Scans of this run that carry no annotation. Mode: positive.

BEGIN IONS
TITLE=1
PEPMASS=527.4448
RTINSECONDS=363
59.062 999
165.092 160
301.142 325
467.046 67
510.395 282
518.892 734
END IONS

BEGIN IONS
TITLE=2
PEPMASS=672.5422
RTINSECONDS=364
185.071 29
301.141 33
385.264 32
393.301 55
399.284 96
413.293 115
427.299 91
427.325 34
441.323 104
495.439 25
509.453 714
523.479 65
612.365 27
655.519 28
672.538 999
END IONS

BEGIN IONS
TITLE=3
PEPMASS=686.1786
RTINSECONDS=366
73.046 17
149.023 102
167.030 37
205.085 37
207.025 33
207.036 39
223.061 91
266.999 50
279.158 128
281.051 227
297.083 69
341.017 34
355.070 520
371.100 487
373.076 29
391.281 405
391.314 26
408.310 35
429.088 111
669.156 66
686.181 999
END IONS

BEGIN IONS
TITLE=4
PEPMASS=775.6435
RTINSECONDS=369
184.073 186
717.587 999
775.640 187
END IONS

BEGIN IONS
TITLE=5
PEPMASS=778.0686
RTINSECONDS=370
184.073 133
185.078 43
556.498 49
557.513 36
680.495 99
681.504 76
696.461 33
718.589 114
719.593 999
720.599 100
739.566 219
740.572 191
747.553 54
748.048 258
778.062 756
END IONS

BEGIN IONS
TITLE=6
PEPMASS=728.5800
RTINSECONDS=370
184.072 210
556.496 72
556.524 37
680.497 310
717.588 999
718.591 56
728.578 375
END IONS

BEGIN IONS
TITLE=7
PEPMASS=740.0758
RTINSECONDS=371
556.506 717
557.510 218
680.499 999
681.500 416
740.074 202
END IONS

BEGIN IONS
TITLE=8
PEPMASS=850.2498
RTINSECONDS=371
223.064 23
266.999 35
281.052 65
297.082 30
341.017 75
355.069 318
371.101 243
415.036 12
429.088 115
445.120 154
503.106 43
519.135 29
577.123 22
593.159 12
815.211 124
850.252 999
END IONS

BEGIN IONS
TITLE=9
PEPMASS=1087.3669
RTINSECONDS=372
184.074 168
556.502 28
680.473 57
680.509 99
681.501 69
681.526 49
717.588 821
718.589 467
719.614 38
739.564 658
740.560 249
740.592 119
1087.370 999
END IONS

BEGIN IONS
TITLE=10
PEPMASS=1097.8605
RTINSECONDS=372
556.502 55
680.498 171
739.568 999
740.575 46
1097.860 648
END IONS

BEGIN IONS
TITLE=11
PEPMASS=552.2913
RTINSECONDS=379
59.063 188
167.990 30
371.098 90
476.195 76
476.229 828
478.395 51
494.244 999
END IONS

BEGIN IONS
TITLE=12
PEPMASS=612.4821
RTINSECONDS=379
167.034 21
223.096 72
225.112 47
251.093 141
269.102 229
287.115 18
444.184 20
477.393 140
499.252 16
500.245 97
521.372 53
521.404 32
539.394 408
555.317 19
556.308 70
577.441 31
595.456 26
612.485 999
END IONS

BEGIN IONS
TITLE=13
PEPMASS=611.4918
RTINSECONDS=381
59.063 130
283.259 33
312.292 34
443.175 391
499.236 762
499.259 279
555.295 715
611.494 999
END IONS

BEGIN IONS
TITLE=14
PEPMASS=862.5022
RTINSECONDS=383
445.201 133
532.235 228
619.521 68
715.456 575
766.518 31
802.493 999
862.514 103
END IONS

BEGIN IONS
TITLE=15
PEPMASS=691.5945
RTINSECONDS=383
88.115 33
301.139 247
413.266 999
691.592 350
END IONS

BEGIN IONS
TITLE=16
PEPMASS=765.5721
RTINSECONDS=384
579.534 139
580.537 999
END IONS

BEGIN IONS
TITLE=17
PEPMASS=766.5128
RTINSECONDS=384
292.225 56
579.532 159
580.537 246
581.538 999
625.523 43
END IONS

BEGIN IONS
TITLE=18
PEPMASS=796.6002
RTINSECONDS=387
198.977 74
327.289 91
579.536 999
END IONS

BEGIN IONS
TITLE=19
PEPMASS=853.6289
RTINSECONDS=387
103.082 25
198.976 34
292.232 62
292.252 31
579.541 134
580.546 465
581.535 59
752.518 84
766.498 84
766.530 129
793.475 455
793.505 300
795.504 818
853.625 999
END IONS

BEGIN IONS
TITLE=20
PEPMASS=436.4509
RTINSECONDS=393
71.088 9
113.133 17
149.023 152
167.034 36
217.053 24
261.046 35
261.156 13
279.159 24
279.171 17
293.173 9
354.373 226
377.128 82
391.284 196
395.099 30
401.262 12
419.312 55
419.374 17
436.451 999
END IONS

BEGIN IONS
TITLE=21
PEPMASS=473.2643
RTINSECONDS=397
59.062 140
89.116 14
195.109 11
301.131 13
348.856 21
376.884 29
413.265 266
413.298 15
414.275 23
415.277 31
456.416 8
473.261 999
END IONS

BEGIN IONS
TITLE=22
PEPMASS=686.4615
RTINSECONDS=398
149.024 216
167.035 54
205.085 69
261.151 33
279.158 297
391.285 999
408.308 42
413.291 60
523.473 98
551.506 38
686.454 161
END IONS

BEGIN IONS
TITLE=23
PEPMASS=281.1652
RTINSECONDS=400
121.028 47
122.031 51
123.031 35
149.023 601
150.026 828
151.028 999
205.084 59
206.087 71
207.089 289
281.165 454
END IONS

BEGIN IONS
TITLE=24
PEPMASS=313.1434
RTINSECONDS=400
91.055 691
149.025 999
205.086 331
239.068 146
296.213 93
313.142 588
END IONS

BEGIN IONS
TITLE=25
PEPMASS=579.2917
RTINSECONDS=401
301.142 999
579.288 229
END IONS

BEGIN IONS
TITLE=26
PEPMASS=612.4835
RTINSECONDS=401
57.075 22
139.042 59
183.138 162
195.100 125
205.097 20
223.093 38
223.105 30
279.146 29
279.160 43
444.193 22
465.394 97
493.392 23
533.462 48
539.413 24
549.453 382
549.488 24
556.280 49
567.466 117
577.449 88
595.452 21
595.472 67
612.480 999
END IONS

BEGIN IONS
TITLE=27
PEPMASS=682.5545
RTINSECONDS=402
59.063 20
88.114 138
264.272 45
292.177 7
516.528 15
534.515 116
534.531 43
552.533 99
579.528 19
606.580 26
647.432 13
665.409 10
665.457 102
665.495 24
680.465 10
682.562 999
END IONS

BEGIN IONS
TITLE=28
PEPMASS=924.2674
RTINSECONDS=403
221.084 11
223.064 19
266.999 27
281.051 60
297.083 19
341.018 79
355.070 249
371.102 246
415.037 11
429.089 210
445.119 165
503.108 31
519.138 31
577.127 10
651.147 14
889.232 155
924.269 999
END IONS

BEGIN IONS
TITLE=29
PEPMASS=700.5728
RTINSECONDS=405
185.081 62
371.103 36
427.299 257
441.316 163
455.334 70
523.468 76
537.489 983
551.506 36
580.533 720
602.521 999
665.516 62
700.574 837
END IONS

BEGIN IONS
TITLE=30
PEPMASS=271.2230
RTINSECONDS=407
79.053 87
107.083 34
161.129 42
169.971 171
175.119 130
253.214 339
254.151 52
271.225 999
END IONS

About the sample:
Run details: material: lipid standards; run type: standard; method: positive mode QTOF
Dataset: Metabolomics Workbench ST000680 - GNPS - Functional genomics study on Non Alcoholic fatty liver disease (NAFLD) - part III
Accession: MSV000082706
